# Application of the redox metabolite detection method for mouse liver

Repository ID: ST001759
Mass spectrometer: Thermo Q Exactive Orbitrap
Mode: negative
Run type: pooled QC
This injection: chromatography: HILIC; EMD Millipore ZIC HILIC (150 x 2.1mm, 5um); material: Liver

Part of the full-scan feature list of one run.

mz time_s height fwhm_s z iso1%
236.979 134 1.6e4 12 - -
96.977 136 9.7e4 99 - -
294.180 136 4.5e4 57 - -
131.036 136 4.4e4 7 - -
221.182 136 2.4e4 7 - -
156.941 136 2.4e4 13 - -
201.113 136 2.4e4 19 - -
105.056 136 2.3e4 36 - -
361.203 136 2.2e4 8 - -
154.015 136 2.2e4 18 - -
281.140 136 1.8e4 10 - -
398.102 137 9.4e4 7 1 18
114.936 137 5.8e4 33 - -
207.058 137 2.8e4 9 - -
226.181 137 1.9e4 18 - -
235.134 137 1.7e4 6 - -
126.020 137 1.7e4 10 - -
295.265 137 1.6e4 19 - -
206.163 137 1.6e4 6 - -
225.008 139 4.5e4 9 - -
153.020 139 3.8e4 8 - -
211.134 139 2.9e4 84 - -
186.114 139 2.4e4 11 - -
251.096 139 2.3e4 4 - -
872.605 139 2.1e4 11 - -
197.155 139 1.9e4 11 - -
239.129 139 1.8e4 6 - -
130.096 139 1.7e4 12 - -
213.113 139 1.7e4 9 - -
536.266 139 1.6e4 9 - -
223.034 139 1.5e4 6 - -
143.035 140 2.7e4 21 - -
215.020 140 2.4e4 6 - -
113.097 140 2.0e4 9 - -
372.067 140 1.9e4 6 - -
221.038 142 4.5e4 8 - -
131.036 142 4.2e4 9 - -
199.098 142 3.5e4 39 - -
123.056 142 2.7e4 54 - -
153.992 142 2.0e4 18 - -
